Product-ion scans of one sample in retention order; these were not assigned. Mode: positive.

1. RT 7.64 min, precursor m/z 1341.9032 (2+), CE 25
# s (> 30 %)
86.0971,97.4828,129.1022,183.1492,211.1441,227.1747,310.2124,315.1842,381.2493,454.3051,537.3370,636.4080,650.4264,933.5989
# m (10–30 %)
92.3631,93.6152,170.5878,286.6957,296.1628,311.2131,341.2179,372.7228,373.2804,396.2630,439.2736,516.3369,524.2878,536.3800,538.3389,607.4120,628.2997,672.4385,707.4402,708.4460,709.4963,2061.4624

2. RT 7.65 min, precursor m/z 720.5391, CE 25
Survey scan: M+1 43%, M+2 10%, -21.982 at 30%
# s (> 30 %)
720.5395
# w (≤ 10 %)
80.0601,83.8980,87.0187,184.0731,235.7903,292.1562,311.7685

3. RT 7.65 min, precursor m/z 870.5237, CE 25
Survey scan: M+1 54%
# s (> 30 %)
146.9819,619.4695,743.4628,802.5359
# m (10–30 %)
86.0970
# w (≤ 10 %)
201.2034,573.2645,597.4860

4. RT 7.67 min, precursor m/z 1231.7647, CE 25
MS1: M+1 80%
# s (> 30 %)
1157.6907,1231.7511
# m (10–30 %)
1117.6274,1118.6125,1158.6810
# w (≤ 10 %)
76.0367,136.8616,146.9820,224.8239,434.9388,890.0045,911.5332,937.5243,1119.6226,1129.6764,1156.6682,1157.4468,1175.6823,1213.7401

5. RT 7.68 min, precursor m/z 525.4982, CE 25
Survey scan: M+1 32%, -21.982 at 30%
# s (> 30 %)
525.4985
# m (10–30 %)
97.4842
# w (≤ 10 %)
102.5538,138.0496,180.5770,484.5201

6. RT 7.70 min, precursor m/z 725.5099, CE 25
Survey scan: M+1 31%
# s (> 30 %)
119.0859
# m (10–30 %)
184.0732
# w (≤ 10 %)
86.0974,111.0443,121.0659,129.0546,133.0648,135.0804,146.9823,185.0777,206.7577,232.8039,397.4001,413.3268,542.4875,547.4066,666.4798,681.4719

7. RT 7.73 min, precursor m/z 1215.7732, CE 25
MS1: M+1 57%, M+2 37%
# s (> 30 %)
1215.7682
# w (≤ 10 %)
129.1178,156.0604,171.0276,216.2203,340.6763,718.2506,724.6556

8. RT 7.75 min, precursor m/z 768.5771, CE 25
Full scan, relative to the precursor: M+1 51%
# s (> 30 %)
88.1127
# w (≤ 10 %)
119.0858,184.0734

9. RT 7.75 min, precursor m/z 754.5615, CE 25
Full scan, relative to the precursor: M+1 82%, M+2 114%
# s (> 30 %)
119.0859
# m (10–30 %)
184.0737,569.5429
# w (≤ 10 %)
95.0864,111.0443,129.0549,133.0649,135.0802,146.9821,168.0786,199.1128,413.3260,571.4594,681.4644

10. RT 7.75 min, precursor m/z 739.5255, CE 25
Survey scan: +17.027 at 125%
# s (> 30 %)
119.0860,184.0741
# m (10–30 %)
220.9209,339.2415,598.4978

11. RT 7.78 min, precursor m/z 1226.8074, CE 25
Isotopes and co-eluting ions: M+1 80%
# s (> 30 %)
259.1693
# w (≤ 10 %)
203.1067,217.1588,219.1742,275.1643,415.1745,899.5965,1191.7568

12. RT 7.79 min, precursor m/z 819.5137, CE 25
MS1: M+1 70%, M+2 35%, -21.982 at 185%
# s (> 30 %)
819.5118
# m (10–30 %)
184.0736,463.2203,481.2303
# w (≤ 10 %)
91.0573,101.9725,124.9379,162.9556,176.9931,185.0770,308.8935,404.6507,479.8697,580.4870,760.4540

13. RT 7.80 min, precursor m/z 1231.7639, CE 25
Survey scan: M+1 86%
# s (> 30 %)
1198.7661,1231.7626
# m (10–30 %)
993.6082,994.6231
# w (≤ 10 %)
136.8629,170.1026,219.1740,229.8859,315.9694,420.7715,461.4530,651.6041,653.3199,664.8268,703.4162,719.4090,733.4248,734.8726,897.4968,907.5672,937.5514,954.5398,980.5864,1155.6925,1156.6991,1157.6736,1183.7357,1213.7551

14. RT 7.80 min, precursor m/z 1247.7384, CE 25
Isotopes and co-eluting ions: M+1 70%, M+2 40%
# s (> 30 %)
1214.7408
# m (10–30 %)
1247.7394
# w (≤ 10 %)
103.8485,134.9627,134.9711,294.2745,602.9561,1010.5786

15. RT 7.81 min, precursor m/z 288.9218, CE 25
# s (> 30 %)
90.9772,220.9346
# m (10–30 %)
97.4794
# w (≤ 10 %)
75.5751,76.9770,81.2288,105.6097,112.6128,126.5854,127.5118

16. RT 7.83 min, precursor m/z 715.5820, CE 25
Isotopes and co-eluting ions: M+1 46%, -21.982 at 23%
# s (> 30 %)
715.5828
# w (≤ 10 %)
95.0861,146.9823,178.8831,178.8990,184.0736,574.4905,656.4340

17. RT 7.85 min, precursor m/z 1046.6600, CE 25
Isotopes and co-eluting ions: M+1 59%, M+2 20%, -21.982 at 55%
# s (> 30 %)
1046.6605
# m (10–30 %)
884.6064

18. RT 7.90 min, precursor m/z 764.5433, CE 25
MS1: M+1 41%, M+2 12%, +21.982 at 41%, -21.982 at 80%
# s (> 30 %)
195.0031
# m (10–30 %)
570.5477
# w (≤ 10 %)
81.0708,95.0861,176.9925,184.0735,592.5291,623.5048,764.5436

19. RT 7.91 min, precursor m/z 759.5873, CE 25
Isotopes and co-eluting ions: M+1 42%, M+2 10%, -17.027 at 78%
# s (> 30 %)
570.5475
# m (10–30 %)
184.0734
# w (≤ 10 %)
75.0737,81.0705,83.0860,85.1018,93.9624,95.0859,109.1017,111.1170,123.1168,185.0768,186.0773,225.2212,225.2594,236.7908,272.2975,299.2572,315.1975,346.3331,570.6226,708.6997,724.5060,759.5789

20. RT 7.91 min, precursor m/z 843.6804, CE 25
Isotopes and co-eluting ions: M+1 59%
# s (> 30 %)
102.1283
# w (≤ 10 %)
87.9590,184.0738,210.0866,273.8834,290.8062,377.0705,785.5118,786.5224

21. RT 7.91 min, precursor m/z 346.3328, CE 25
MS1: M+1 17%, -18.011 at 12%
# s (> 30 %)
346.3331
# m (10–30 %)
95.0859
# w (≤ 10 %)
109.1018,237.0195,238.9286,247.7901

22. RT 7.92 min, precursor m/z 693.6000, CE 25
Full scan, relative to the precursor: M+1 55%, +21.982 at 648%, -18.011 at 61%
# s (> 30 %)
184.0734,271.3123
# m (10–30 %)
185.0770,580.4733
# w (≤ 10 %)
281.8422,289.3223,339.2981,405.7459,423.7622,513.5364,580.5518,675.5865

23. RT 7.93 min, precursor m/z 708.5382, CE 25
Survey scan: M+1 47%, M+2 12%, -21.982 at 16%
# s (> 30 %)
708.5386
# w (≤ 10 %)
177.1389,184.0739

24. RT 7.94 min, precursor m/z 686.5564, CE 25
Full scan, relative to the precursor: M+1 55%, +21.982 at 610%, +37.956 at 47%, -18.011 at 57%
# s (> 30 %)
250.2529,627.4317
# m (10–30 %)
146.9819,238.2525,264.2681,488.4833,492.6004,506.4931
# w (≤ 10 %)
208.2631,268.2641,319.3457,320.3793

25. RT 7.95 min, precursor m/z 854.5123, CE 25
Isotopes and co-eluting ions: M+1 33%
# s (> 30 %)
198.9744,786.5254
# m (10–30 %)
146.9818,671.5021
# w (≤ 10 %)
81.8708,86.0970,118.9799,181.1346,184.0732,216.9849,259.7742,261.0489,271.7174,276.1362,291.3532,544.2953,615.3135,681.6255,712.4805,768.4968,795.4861

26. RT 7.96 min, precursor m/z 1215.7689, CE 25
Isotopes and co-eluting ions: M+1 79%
# s (> 30 %)
1215.7698
# w (≤ 10 %)
135.0746,135.0862,219.1744,259.1689,303.9468,703.4128,733.4223,790.3618,921.5862,937.5757,994.6037

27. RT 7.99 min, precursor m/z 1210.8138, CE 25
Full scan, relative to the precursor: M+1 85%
# s (> 30 %)
259.1693
# w (≤ 10 %)
203.1065,217.1590,219.1749,415.1729,471.2378,527.2969,563.2256,729.3983,731.4117,857.4109,899.6025

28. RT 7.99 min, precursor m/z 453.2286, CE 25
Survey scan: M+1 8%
# s (> 30 %)
102.1282
# m (10–30 %)
97.4825
# w (≤ 10 %)
75.5628,78.2672,94.4759,134.2618,169.3059,267.1119

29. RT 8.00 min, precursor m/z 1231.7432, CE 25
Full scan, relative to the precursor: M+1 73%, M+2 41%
# s (> 30 %)
1231.7448
# m (10–30 %)
580.4816
# w (≤ 10 %)
136.8511,136.8610,183.9110,434.9129,435.1873,745.5686,812.5624,1011.8066

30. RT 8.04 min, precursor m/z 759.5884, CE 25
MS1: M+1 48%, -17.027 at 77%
# s (> 30 %)
184.0735,185.0769,570.5454
# m (10–30 %)
186.0781,538.3079,576.5051,700.4940
# w (≤ 10 %)
399.3551,750.7789

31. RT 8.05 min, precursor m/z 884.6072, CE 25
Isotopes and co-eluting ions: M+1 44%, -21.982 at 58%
# s (> 30 %)
884.6074
# w (≤ 10 %)
184.0745,221.1567,722.5568

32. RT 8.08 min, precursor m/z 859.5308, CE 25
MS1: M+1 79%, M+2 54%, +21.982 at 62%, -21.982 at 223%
# s (> 30 %)
184.0735,283.0191
# m (10–30 %)
577.5204,859.5257
# w (≤ 10 %)
81.0707,86.0971,95.0864,97.1018,125.0002,185.0768,203.0534,265.0084,283.0515,324.0468,599.5052,693.0091

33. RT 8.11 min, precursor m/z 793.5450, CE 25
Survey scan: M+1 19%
# s (> 30 %)
86.0971,542.4910,666.4835,725.5571
# m (10–30 %)
146.9819,184.0735,610.4900
# w (≤ 10 %)
77.9882,82.0532,121.1017,137.1496,185.0772,292.0396,339.2879,340.2929,494.3897,502.4987,512.4865,520.5076,542.5540,542.5773,574.1592,588.5061,666.5794,666.6016,725.4270,725.6902,734.4753,785.4544,793.5515

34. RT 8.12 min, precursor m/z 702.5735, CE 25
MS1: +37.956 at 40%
# s (> 30 %)
184.0735
# w (≤ 10 %)
86.0972,124.9998,561.4893

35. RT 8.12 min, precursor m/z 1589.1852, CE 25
# s (> 30 %)
86.0971,184.0734,542.4905,543.4948,666.4838,667.4881,725.5574,726.5604,727.5624
# m (10–30 %)
97.4799,146.9821,544.4990,668.4899
# w (≤ 10 %)
76.7967,80.6173,80.7286,87.1003,104.1073,124.9997,140.2457,206.9950,235.4630,238.8205,271.1047,308.0633,332.7028,354.8630,384.5150,503.5116,599.6378,667.3803,727.4440,1031.7821,1164.1077

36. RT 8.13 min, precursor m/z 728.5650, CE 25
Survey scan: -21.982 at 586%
# s (> 30 %)
86.0971,146.9819,545.4475
# m (10–30 %)
184.0735,523.4722,669.4421
# w (≤ 10 %)
80.9425,80.9468,81.0706,83.0861,85.1021,87.1005,95.0862,97.1016,109.1015,111.1172,123.1172,211.2064,413.2061,441.2375,543.4951,544.4979,668.4900

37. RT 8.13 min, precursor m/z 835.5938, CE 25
# s (> 30 %)
184.0735
# m (10–30 %)
185.0771,186.0780
# w (≤ 10 %)
86.0971,87.1003,125.0002,187.0806,651.5389,835.5916

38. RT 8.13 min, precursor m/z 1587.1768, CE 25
# s (> 30 %)
542.4911,666.4837,725.5567
# m (10–30 %)
86.0972,146.9819
# w (≤ 10 %)
80.6175,93.0966,97.4816,104.1075,143.2666,143.4298,156.5196,184.0732,271.5936,542.5787,543.5020,666.5802,666.6019,667.4818,725.4246,726.5551,741.5697,1279.2870

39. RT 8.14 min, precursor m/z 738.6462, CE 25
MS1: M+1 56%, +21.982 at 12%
# s (> 30 %)
184.0735
# w (≤ 10 %)
86.0971,104.1075,125.0001

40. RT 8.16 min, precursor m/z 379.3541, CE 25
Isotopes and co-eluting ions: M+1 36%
# s (> 30 %)
379.3545
# w (≤ 10 %)
93.8717,168.8131,202.2414,323.2923

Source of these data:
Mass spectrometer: Thermo Q Exactive Orbitrap
Run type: pooled QC
Method: positive ion mode
Sample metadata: material: Renal cancer cells (RCC4); sample source: Renal cancer cells (RCC4) Factor Value[Ion
Data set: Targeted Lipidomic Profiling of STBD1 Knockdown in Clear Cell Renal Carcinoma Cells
